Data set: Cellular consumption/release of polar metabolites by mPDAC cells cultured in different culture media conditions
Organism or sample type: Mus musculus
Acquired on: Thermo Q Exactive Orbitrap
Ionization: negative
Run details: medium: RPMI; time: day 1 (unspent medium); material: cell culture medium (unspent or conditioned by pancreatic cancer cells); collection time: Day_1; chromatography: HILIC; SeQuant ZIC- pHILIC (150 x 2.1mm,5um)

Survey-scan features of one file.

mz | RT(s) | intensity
104.004 | 834 | 3.2e4
335.065 | 834 | 2.8e4
865.181 | 834 | 2.4e4
94.994 | 835 | 1.1e5
240.873 | 835 | 1.1e5
172.952 | 835 | 6.1e4
184.969 | 835 | 5.4e4
523.380 | 835 | 2.3e4
86.025 | 835 | 2.0e4
122.968 | 836 | 7.8e4
172.966 | 836 | 6.0e4
234.923 | 838 | 1.4e5
237.873 | 838 | 9.0e4
242.875 | 838 | 4.9e4
131.995 | 838 | 2.5e4
172.981 | 838 | 2.4e4
317.851 | 838 | 2.4e4
423.940 | 838 | 2.1e4
176.953 | 838 | 1.8e4
166.959 | 839 | 7.9e4
172.952 | 839 | 7.5e4
234.874 | 839 | 6.7e4
236.872 | 839 | 5.0e4
265.059 | 840 | 2.4e4
553.900 | 840 | 2.0e4
238.110 | 840 | 1.9e4
315.930 | 841 | 2.2e4
74.994 | 841 | 2.0e4
237.959 | 841 | 2.0e4
865.164 | 841 | 2.0e4
94.994 | 843 | 1.1e5
237.952 | 843 | 5.5e4
313.188 | 843 | 3.4e4
424.086 | 843 | 2.7e4
74.025 | 843 | 2.1e4
229.082 | 844 | 3.7e4
638.195 | 844 | 3.1e4
291.057 | 844 | 2.4e4
350.360 | 844 | 2.1e4
211.099 | 844 | 2.0e4
294.403 | 844 | 1.8e4
172.967 | 845 | 7.7e4
185.092 | 845 | 3.7e4
357.029 | 845 | 2.3e4
172.952 | 846 | 9.6e4
325.086 | 846 | 4.9e4
159.551 | 846 | 3.5e4
172.939 | 846 | 2.7e4
662.405 | 846 | 2.4e4
488.986 | 846 | 2.3e4
231.008 | 846 | 2.1e4
159.493 | 846 | 2.0e4
335.087 | 846 | 1.9e4
123.990 | 846 | 1.9e4
151.119 | 847 | 1.6e5
313.933 | 847 | 1.6e5
397.044 | 847 | 6.2e4
173.963 | 847 | 2.1e4
241.088 | 849 | 3.4e4
121.030 | 849 | 2.5e4
94.994 | 850 | 1.1e5
250.950 | 851 | 3.9e4
408.668 | 851 | 2.7e4
172.971 | 852 | 8.0e4
274.882 | 852 | 3.4e4
314.933 | 852 | 3.2e4
204.915 | 852 | 2.3e4
328.927 | 853 | 4.3e4
423.939 | 853 | 2.1e4
414.879 | 853 | 1.8e4
188.941 | 855 | 9.8e4
298.916 | 855 | 6.7e4
335.060 | 855 | 2.2e4
94.990 | 856 | 4.6e4
94.971 | 856 | 3.9e4
143.072 | 856 | 2.4e4
196.912 | 856 | 2.2e4
252.926 | 856 | 1.9e4
340.996 | 856 | 1.8e4
292.893 | 857 | 1.4e5
484.883 | 857 | 4.0e4
294.906 | 857 | 2.5e4
137.988 | 857 | 2.2e4
121.042 | 857 | 2.1e4
175.963 | 857 | 1.9e4
466.872 | 857 | 1.8e4
94.993 | 858 | 1.4e5
273.885 | 858 | 6.0e4
115.004 | 858 | 3.6e4
293.893 | 858 | 3.3e4
392.866 | 858 | 2.8e4
215.965 | 858 | 2.6e4
337.901 | 858 | 1.9e4
311.904 | 859 | 9.8e4
172.971 | 859 | 6.3e4
350.863 | 859 | 5.0e4
135.946 | 859 | 4.1e4
562.862 | 859 | 2.0e4
331.002 | 859 | 1.9e4
184.063 | 861 | 2.1e4
209.011 | 861 | 1.9e4
192.913 | 862 | 7.7e4
159.553 | 862 | 3.6e4
391.911 | 862 | 2.9e4
368.874 | 862 | 2.0e4
523.372 | 862 | 1.9e4
172.971 | 863 | 7.2e4
136.937 | 863 | 3.2e4
172.935 | 863 | 2.3e4
118.928 | 863 | 2.2e4
163.989 | 863 | 2.1e4
290.896 | 864 | 5.4e4
233.926 | 865 | 2.2e5
301.053 | 865 | 3.8e4
115.004 | 865 | 3.5e4
553.919 | 865 | 2.2e4
865.163 | 865 | 2.2e4
196.091 | 868 | 2.5e4
125.025 | 868 | 2.2e4
170.084 | 869 | 2.1e4
668.125 | 869 | 2.0e4
94.978 | 870 | 1.0e5
257.088 | 870 | 7.5e4
173.096 | 870 | 6.0e4
94.922 | 870 | 2.3e4
95.041 | 870 | 2.3e4
343.066 | 870 | 1.9e4
74.025 | 870 | 1.8e4
667.610 | 870 | 1.8e4
104.004 | 871 | 3.4e4
340.990 | 871 | 2.1e4
164.037 | 871 | 2.0e4
463.912 | 871 | 1.9e4
369.201 | 872 | 2.1e5
200.953 | 872 | 1.8e4
156.068 | 874 | 2.0e4
739.409 | 874 | 1.8e4
94.994 | 875 | 1.3e5
347.072 | 875 | 4.0e4
475.166 | 875 | 2.6e4
170.103 | 875 | 1.8e4
173.113 | 876 | 9.5e4
543.313 | 876 | 8.0e4
695.448 | 876 | 6.5e4
397.203 | 876 | 2.1e4
250.852 | 876 | 1.8e4
521.331 | 877 | 2.2e5
174.103 | 877 | 1.8e5
136.100 | 877 | 1.3e5
180.123 | 877 | 3.1e4
251.096 | 877 | 2.6e4
453.183 | 877 | 2.1e4
445.196 | 877 | 2.0e4
209.083 | 877 | 1.9e4
353.239 | 878 | 9.6e4
178.123 | 878 | 9.2e4
583.333 | 878 | 6.4e4
350.365 | 878 | 1.8e4
701.467 | 880 | 5.1e4
589.353 | 880 | 3.6e4
717.428 | 880 | 3.1e4
409.733 | 880 | 2.9e4
696.448 | 880 | 2.1e4
869.559 | 880 | 2.1e4
527.351 | 881 | 1.0e5
156.079 | 881 | 1.0e5
173.112 | 881 | 7.6e4
375.221 | 881 | 7.1e4
391.183 | 881 | 6.2e4
549.333 | 881 | 4.2e4
723.448 | 881 | 2.8e4
154.063 | 882 | 4.4e4
178.061 | 882 | 3.3e4
373.069 | 882 | 2.3e4
173.080 | 882 | 2.0e4
169.100 | 883 | 1.1e5
565.296 | 883 | 4.7e4
424.092 | 883 | 3.3e4
173.128 | 883 | 3.0e4
571.316 | 883 | 2.5e4
159.615 | 883 | 1.9e4
96.010 | 884 | 1.0e5
83.037 | 884 | 2.1e4
94.978 | 886 | 1.2e5
94.984 | 886 | 9.5e4
485.029 | 886 | 2.5e4
94.922 | 886 | 2.2e4
350.362 | 886 | 1.8e4
409.201 | 887 | 2.5e4
95.041 | 887 | 2.2e4
172.980 | 887 | 2.1e4
172.967 | 888 | 4.6e4
235.080 | 889 | 6.6e4
201.108 | 889 | 6.0e4
301.053 | 889 | 4.3e4
221.156 | 889 | 2.2e4
173.084 | 889 | 2.2e4
94.994 | 890 | 1.4e5
172.971 | 890 | 8.4e4
279.071 | 890 | 5.7e4
638.205 | 890 | 3.1e4
271.083 | 890 | 2.9e4
104.004 | 892 | 3.9e4
211.099 | 893 | 2.3e4
99.926 | 893 | 1.9e4
86.025 | 893 | 1.9e4
112.041 | 893 | 1.8e4
234.930 | 894 | 2.4e4
408.668 | 894 | 2.2e4
115.922 | 894 | 2.1e4
553.870 | 895 | 2.1e4
163.989 | 896 | 1.9e4
172.951 | 897 | 7.5e4
162.961 | 897 | 3.0e4
159.608 | 897 | 1.9e4
172.971 | 899 | 7.6e4
136.937 | 899 | 3.1e4
94.989 | 901 | 2.7e4
138.021 | 901 | 2.0e4
523.381 | 902 | 2.0e4
314.933 | 902 | 1.9e4
291.896 | 903 | 4.3e4
424.102 | 903 | 3.1e4
335.088 | 903 | 2.1e4
231.008 | 903 | 1.8e4
194.898 | 905 | 4.0e4
134.962 | 905 | 1.8e4
137.987 | 905 | 1.8e4
341.044 | 906 | 2.3e4
423.939 | 906 | 2.1e4
167.059 | 906 | 1.9e4
235.923 | 907 | 2.0e4
94.972 | 908 | 3.8e4
159.609 | 908 | 1.9e4
290.896 | 909 | 1.6e5
341.011 | 909 | 1.9e4
176.896 | 911 | 4.4e4
115.004 | 911 | 4.4e4
662.408 | 911 | 2.8e4
523.372 | 911 | 2.0e4
227.131 | 911 | 1.9e4
134.896 | 911 | 1.9e4
420.857 | 911 | 1.9e4
196.912 | 912 | 8.1e4
236.872 | 912 | 1.8e4
270.890 | 913 | 6.9e4
257.927 | 913 | 2.8e4
469.736 | 913 | 1.8e4
438.868 | 914 | 2.2e4
94.994 | 917 | 1.8e5
104.004 | 917 | 3.5e4
424.065 | 917 | 2.7e4
197.905 | 918 | 3.9e4
159.551 | 918 | 3.8e4
99.926 | 918 | 2.6e4
668.206 | 918 | 2.3e4
103.702 | 918 | 2.0e4
87.317 | 918 | 2.0e4
171.068 | 918 | 1.8e4
159.609 | 918 | 1.8e4
98.968 | 919 | 2.2e5
368.874 | 919 | 6.6e4
143.917 | 919 | 4.2e4
423.933 | 919 | 2.0e4
197.912 | 919 | 2.0e4
348.869 | 919 | 1.9e4
118.928 | 920 | 6.9e4
350.863 | 921 | 2.2e5
114.935 | 921 | 1.1e5
553.917 | 921 | 2.6e4
492.561 | 921 | 2.1e4
200.953 | 921 | 1.8e4
371.871 | 923 | 1.9e4
130.088 | 924 | 2.0e4
133.925 | 925 | 2.1e4
172.967 | 927 | 4.0e4
274.882 | 929 | 1.2e5
159.554 | 929 | 3.5e4
275.882 | 929 | 2.5e4
193.913 | 929 | 2.1e4
429.840 | 930 | 2.5e4
865.169 | 930 | 2.3e4
376.894 | 930 | 1.9e4
112.938 | 931 | 9.3e4
446.851 | 931 | 4.1e4
115.004 | 931 | 3.8e4
84.011 | 931 | 2.9e4
172.981 | 931 | 2.1e4
154.088 | 932 | 2.2e4
200.946 | 932 | 1.8e4
331.002 | 933 | 1.9e4
340.994 | 933 | 1.9e4
94.994 | 935 | 1.8e5
122.968 | 935 | 7.3e4
335.057 | 935 | 2.3e4
158.945 | 935 | 2.0e4
299.916 | 935 | 1.9e4
319.901 | 935 | 1.8e4
172.953 | 936 | 4.0e4
350.364 | 936 | 1.9e4
224.918 | 936 | 1.8e4
428.841 | 937 | 6.0e4
474.845 | 937 | 2.0e4
380.866 | 937 | 1.9e4
328.881 | 940 | 1.9e4
423.938 | 941 | 1.9e4
250.849 | 941 | 1.8e4
159.067 | 941 | 1.8e4
94.994 | 942 | 2.0e5
337.901 | 942 | 2.3e4
553.908 | 942 | 2.0e4
166.959 | 943 | 7.9e4
376.862 | 943 | 2.3e4
335.088 | 944 | 2.0e4
194.898 | 946 | 2.8e4
662.409 | 946 | 1.8e4
221.156 | 946 | 1.8e4
94.994 | 948 | 1.9e5
115.004 | 948 | 3.6e4
139.977 | 948 | 2.0e4
133.993 | 948 | 2.0e4
77.970 | 948 | 1.8e4
215.965 | 949 | 2.0e4
159.495 | 949 | 1.8e4
194.898 | 950 | 2.5e4
239.873 | 950 | 2.2e4
242.875 | 950 | 2.0e4
157.052 | 950 | 1.9e4
238.894 | 952 | 2.0e5
553.868 | 952 | 1.9e4
260.875 | 953 | 4.0e4
159.612 | 953 | 2.1e4
350.359 | 953 | 1.9e4
282.858 | 953 | 1.9e4
362.061 | 954 | 1.8e4
137.942 | 955 | 4.3e4
256.881 | 955 | 1.8e4
159.555 | 957 | 3.6e4
474.846 | 957 | 2.0e4
236.872 | 958 | 2.0e4
163.989 | 958 | 2.0e4
189.078 | 958 | 1.9e4
485.137 | 959 | 2.0e4
114.020 | 960 | 1.8e4
318.861 | 961 | 4.7e4
398.828 | 961 | 2.2e4
335.093 | 961 | 2.0e4
105.039 | 963 | 1.9e4
553.928 | 964 | 2.2e4
586.763 | 964 | 1.9e4
115.004 | 965 | 3.8e4
336.871 | 965 | 2.0e4
640.840 | 965 | 2.0e4
564.859 | 966 | 2.0e4
138.021 | 967 | 1.9e4
121.042 | 967 | 1.8e4
77.970 | 970 | 1.9e4
865.181 | 971 | 2.4e4
335.062 | 972 | 2.5e4
94.990 | 974 | 5.3e4
94.972 | 974 | 4.4e4
334.899 | 974 | 2.4e4
523.369 | 974 | 1.9e4
294.891 | 975 | 2.0e4
125.025 | 975 | 1.8e4
553.924 | 983 | 2.1e4
159.561 | 985 | 1.8e4
